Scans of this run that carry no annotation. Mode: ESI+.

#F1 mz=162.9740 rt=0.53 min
strong (>30%): 120.080
medium (5-30%): 103.054 107.048 131.048 133.979
weak (<5%): 95.049 123.045 123.062 124.979 138.955 148.052 149.064 162.972

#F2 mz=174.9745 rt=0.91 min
strong (>30%): 116.932 156.965 174.974
medium (5-30%): 88.952 100.950 106.967 106.992 108.960 116.969 118.921 120.951 122.954 124.974 130.069 131.927 133.980 134.944 136.938 138.956 139.954 140.957 142.985 143.980 145.962 152.952 154.961 157.962 157.992 158.968 159.071 163.963 164.963 165.982 172.953 172.968 173.130

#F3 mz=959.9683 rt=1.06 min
strong (>30%): 959.960
medium (5-30%): 852.572
weak (<5%): 848.154

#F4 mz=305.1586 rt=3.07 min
strong (>30%): 305.157
medium (5-30%): 224.900 227.885 237.880 245.894 263.906 264.903 269.920 270.924 281.914
weak (<5%): 134.941 167.918 171.878 190.088 192.048 194.905 209.875 212.930 215.884 218.893 243.905 246.897 249.932 251.914 255.871 255.892 258.925 260.916 261.915 265.906 266.897 277.901 278.929 284.923 286.913 290.099

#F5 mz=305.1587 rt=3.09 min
strong (>30%): 305.157
medium (5-30%): 227.881 237.882 242.907 245.894 251.908 263.906 264.898 265.907 281.913
weak (<5%): 110.026 134.936 176.904 182.043 200.079 202.050 209.879 212.056 212.911 226.933 229.878 231.031 233.907 237.015 238.880 246.890 248.946 251.056 253.922 254.921 255.932 261.922 266.750 269.913 274.932 301.113

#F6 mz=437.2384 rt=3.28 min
strong (>30%): 437.236
medium (5-30%): 148.059 154.915 232.103 232.940 275.034 309.104 313.881 328.810 328.875 331.341 333.050 342.850 347.262 353.658 359.888 360.872 368.887 378.866 384.864 390.354 391.683 396.880 404.835 414.892 420.178 428.163
weak (<5%): 133.074 215.131 244.128 259.056 348.853 367.848 390.232 406.882 413.051

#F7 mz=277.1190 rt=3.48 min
strong (>30%): 198.930 216.942 234.952 257.969
medium (5-30%): 120.080 121.091 134.941 166.085 170.967 177.023 180.947 194.909 199.928 200.926 213.920 217.942 218.936 224.888 230.928 231.112 235.955 236.950 252.967 253.919 253.959 258.971 259.105 259.961 275.152
weak (<5%): 131.911 138.085 184.064 186.942 243.916 250.049 263.922

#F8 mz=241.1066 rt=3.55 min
strong (>30%): 241.105
medium (5-30%): 118.002 134.945 166.929 171.927 194.904 200.945 201.937 212.920 226.939 231.927 239.091

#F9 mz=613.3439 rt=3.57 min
strong (>30%): 613.341
medium (5-30%): 412.149 424.785 441.824 491.290 507.837 541.079 544.290 557.433 562.686 564.754
weak (<5%): 520.214 544.755

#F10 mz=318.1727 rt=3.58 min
strong (>30%): 159.095 258.911 301.157
medium (5-30%): 118.115 130.065 132.080 132.102 170.060 180.953 188.067 205.096 212.923 227.151 227.871 231.896 232.936 242.890 261.070 262.876 267.915 269.926 272.882 273.992 276.938 277.905 278.929 279.234 279.899 290.892 295.037 295.345 298.367 300.890 302.165 305.889 316.143

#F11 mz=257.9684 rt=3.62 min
strong (>30%): 198.930 216.938 234.951
medium (5-30%): 133.980 134.942 140.915 141.078 142.986 156.934 176.938 182.097 194.907 206.913 208.908 212.918 213.931 214.918 217.941 218.943 222.940 230.930 231.938 232.930 235.956 236.948 237.946 239.237 241.105 248.941 249.106 249.907 250.937 252.956 253.949 254.932 254.952

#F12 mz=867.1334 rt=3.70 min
strong (>30%): 159.093 766.613 839.079 839.631 843.119 843.380 844.096 853.124 853.883 855.632 855.855 856.111 856.610 857.032 859.344 859.614 859.887 860.106 860.326 861.637 861.882 862.132 862.372 862.891 863.384 863.628 863.740 863.870 865.137 865.387 867.135

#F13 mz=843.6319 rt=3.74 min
strong (>30%): 843.628
weak (<5%): 120.080 130.066 136.075 159.090 349.180 784.838 786.098 786.583 799.368 804.340 810.838 811.352 811.840 815.358 818.383 818.624 832.371 832.625 832.865 834.612 835.104 835.314 836.382 836.607 839.377 840.105

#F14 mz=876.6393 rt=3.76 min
strong (>30%): 872.377 872.634 872.881 873.133
medium (5-30%): 130.067 159.089 389.203 712.457 779.621 818.713 821.270 831.652 834.844 837.385 838.658 839.349 844.115 844.883 848.152 861.666 861.733 865.116 865.587 865.888 866.127 866.383 866.622 871.868 872.033 872.136 873.389 873.648 873.890 874.401 874.644 876.637

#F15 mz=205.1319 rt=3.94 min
strong (>30%): 178.119 205.130
medium (5-30%): 86.037 120.954 127.939 133.978 134.941 138.962 156.943 156.978 162.932 163.958 164.925 166.041 166.958 169.020 172.966 174.985 175.970 179.122 183.945 184.932 184.964 185.047 188.965 192.956 193.026 200.952
weak (<5%): 125.985 158.004

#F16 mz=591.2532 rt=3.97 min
strong (>30%): 205.132 409.109
medium (5-30%): 178.119 206.136 410.045 410.111 411.109 427.122
weak (<5%): 237.095 285.151 377.147 391.210 418.464 426.422 429.107 479.752 498.292 513.135 516.797 535.118 535.761 554.503 568.783 572.106 572.683

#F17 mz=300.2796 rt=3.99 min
strong (>30%): 300.278
medium (5-30%): 140.140 194.911 209.147 212.914 235.165 258.930 263.729 264.230 269.910
weak (<5%): 130.064 130.088 136.061 213.918 214.088 214.915 221.225 230.931 233.920 236.164 239.231 248.934 250.763 252.912 257.247 260.908 273.000 274.921 276.933 277.901 279.923 281.936

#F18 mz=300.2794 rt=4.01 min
strong (>30%): 300.278
medium (5-30%): 69.998 140.144 158.948 166.028 171.125 194.905 195.911 196.913 209.154 212.921 230.933 231.936 232.927 235.165 239.930 248.943 250.942 251.937 252.925 254.886 255.185 256.936 257.253 258.250 259.923 260.910 263.738 267.916 269.915 271.202 272.935 278.932 280.905 284.909

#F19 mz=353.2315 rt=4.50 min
strong (>30%): 353.229
medium (5-30%): 133.069 135.119 158.935 176.962 194.910 197.086 212.915 225.904 228.094 230.929 266.941 272.886 276.940 290.116 290.908 302.248 329.157 329.904 329.962 341.362 351.217
weak (<5%): 217.055 237.123 250.908 252.917 268.912 288.901 291.898 292.895 311.884 312.897 320.882 330.878 332.378 340.894

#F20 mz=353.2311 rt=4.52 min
strong (>30%): 353.233
medium (5-30%): 158.931 186.924 190.816 193.244 203.991 212.922 218.893 225.877 230.934 234.893 236.902 248.940 255.878 257.197 266.947 266.978 274.872 275.850 276.935 277.944 282.914 284.853 290.895 305.983 306.910 317.887 320.882 321.387 321.886 327.920 332.873 340.198 348.899
weak (<5%): 329.883 336.904

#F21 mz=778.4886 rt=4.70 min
strong (>30%): 292.165 778.486
medium (5-30%): 120.080 129.101 136.077 159.096 197.170 227.176 231.153 233.164 242.185 247.143 257.136 258.156 261.160 293.174 299.161 329.218 340.257 372.222 374.242 389.248 405.256 417.251 418.252 439.242 474.349 502.336 503.346 518.338 524.303 552.312 588.408 665.404 750.480 775.485

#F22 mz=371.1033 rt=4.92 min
strong (>30%): 371.103
medium (5-30%): 113.060 124.992 143.001 163.028 213.041 231.056 354.886 369.132
weak (<5%): 100.994 114.062 145.017 161.013 162.019 175.044 232.062 249.062 249.100 254.918 257.072 272.914 275.080 276.090 290.907 305.993 319.861 325.087 327.916 329.892 330.381 336.874 338.882 343.104 351.037 355.889 359.252

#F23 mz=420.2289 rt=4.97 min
strong (>30%): 420.230
medium (5-30%): 130.059 154.917 165.071 215.107 251.138 301.156 304.166 313.205 317.187 318.826 320.134 324.855 327.200 339.886 340.667 350.378 350.876 351.376 351.891 352.365 356.866 359.862 360.371 361.861 379.031 389.190 389.851 390.869 392.849 401.844 412.221

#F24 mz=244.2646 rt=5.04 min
strong (>30%): 244.264
medium (5-30%): 230.928 239.932
weak (<5%): 134.941 185.899 190.953 191.101 194.908 194.947 195.910 198.137 200.861 202.960 213.916 221.923 223.923 231.937 232.937 240.124 240.928

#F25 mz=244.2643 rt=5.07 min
strong (>30%): 244.263
medium (5-30%): 155.916 186.117 190.086 193.949 194.910 198.137 198.928 203.917 212.149 212.921 217.933 221.927 222.948 230.932 232.938 236.027 239.937 240.930
weak (<5%): 134.944 202.076

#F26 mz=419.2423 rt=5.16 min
strong (>30%): 419.241
medium (5-30%): 120.085 149.133 152.958 163.143 220.978 259.114 275.852 291.857 292.907 293.799 295.200 304.829 305.853 313.204 313.888 315.847 321.334 321.901 337.149 338.906 342.362 348.848 350.876 351.870 358.859 360.841 368.906 372.870 379.837 380.267 380.845 384.015 390.852 393.853 399.841

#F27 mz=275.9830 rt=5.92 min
strong (>30%): 198.930 216.942 234.952 252.962
medium (5-30%): 134.944 135.082 152.954 158.925 180.947 181.952 183.891 208.923 209.947 212.918 214.921 217.937 218.939 228.938 230.927 232.927 235.953 236.944 241.947 250.938 254.959 257.968 258.972 262.929 266.953 267.243 269.914 273.305
weak (<5%): 160.051 216.911 243.914 261.919

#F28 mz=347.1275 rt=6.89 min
strong (>30%): 347.125
medium (5-30%): 218.898 222.935 224.951 244.887 254.915 256.878 267.116 269.911 270.943 282.918 286.904 288.894 290.901 296.103 299.903 300.903 304.898 306.905 311.892 318.861 322.921 328.222 330.387

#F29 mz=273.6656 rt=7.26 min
strong (>30%): 198.930 216.942 234.951
medium (5-30%): 104.107 112.991 118.919 136.928 140.921 158.925 162.944 172.955 180.132 184.073 186.921 192.952 194.909 194.989 199.928 203.920 213.152 214.911 226.945 232.929 233.046 235.951 239.930 240.030 242.925 248.944 250.943 252.960 253.967 257.967 258.036 262.922 269.923

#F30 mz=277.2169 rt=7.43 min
strong (>30%): 198.933 234.952
medium (5-30%): 134.940 152.954 160.071 169.974 180.945 198.957 199.933 200.929 213.978 216.942 216.976 217.944 218.936 221.948 230.933 235.949 236.950 237.127 237.885 243.939 246.143 249.939 252.962 254.957 256.066 258.965 260.909

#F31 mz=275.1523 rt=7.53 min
strong (>30%): 216.942 234.951
medium (5-30%): 134.946 137.060 152.956 158.925 180.948 181.944 198.931 198.954 204.940 212.922 214.913 217.902 217.939 230.929 232.929 233.018 235.951 236.921 236.950 248.936 250.939 252.959 254.057 257.971 258.918 261.920
weak (<5%): 200.935 209.962 244.916

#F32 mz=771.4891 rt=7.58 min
strong (>30%): 771.483
medium (5-30%): 677.212 695.221 699.396 714.805 721.338 723.230

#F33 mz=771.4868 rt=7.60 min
strong (>30%): 771.486
medium (5-30%): 685.367 723.248
weak (<5%): 105.058 352.316 370.938 598.282 654.689 657.842 658.843 695.256

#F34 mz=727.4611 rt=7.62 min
strong (>30%): 727.461
weak (<5%): 159.094 230.115 340.928 344.946 375.199 508.475 641.356 644.926

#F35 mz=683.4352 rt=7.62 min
strong (>30%): 683.435
medium (5-30%): 316.991 391.039 477.224 589.047 618.852 639.270 640.286 680.382

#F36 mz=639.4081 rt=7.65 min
strong (>30%): 639.409
medium (5-30%): 249.003 350.879 367.002 428.858 464.867 502.782 584.759 587.084 590.747

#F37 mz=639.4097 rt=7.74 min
strong (>30%): 639.407
weak (<5%): 139.076 156.076 163.997 171.062 185.071 200.095 215.089 243.117 259.118 287.147 315.176 332.866 350.873 371.879 375.212 376.214 391.180 410.849 419.224 428.841 445.248 446.859 447.865 464.880 510.300 513.267 525.543 531.303 553.297 555.315 576.750 584.434 613.135 636.715 637.635

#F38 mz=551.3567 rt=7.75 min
strong (>30%): 551.354
medium (5-30%): 199.090 215.092 466.242 548.285 549.315
weak (<5%): 142.051 156.074 170.092 210.830 244.132 271.145 287.144 303.133 382.297 383.340 465.245 522.288

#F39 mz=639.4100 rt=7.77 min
strong (>30%): 639.408
weak (<5%): 105.963 113.059 155.070 156.074 183.105 184.107 186.088 199.093 200.102 214.113 228.130 243.122 244.135 287.147 303.139 331.182 375.195 392.838 420.245 444.008 446.861 466.701 467.878 470.804 477.230 499.932 502.026 546.772 553.289 554.298 574.289 575.260 595.993 602.234 634.293

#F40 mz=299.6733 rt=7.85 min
strong (>30%): 104.108 149.097 158.040 174.942 186.929 212.917 214.914 222.951 230.930 240.106 243.755 248.941 250.940 269.916 275.185 276.948 277.139 277.917 279.159 279.224 282.168 282.785 283.920 290.792 291.170 294.137 296.060 299.674
medium (5-30%): 112.986 184.072 192.958 194.908 258.929 261.884 279.081 291.115

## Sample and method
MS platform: maXis
Sample: time: baseline (visit 1); clinical group: chronic periodontitis; method: C18 reversed-phase UPLC, maXis Q-TOF, positive ESI
Study: Periodontitis
Tags: periodontitis
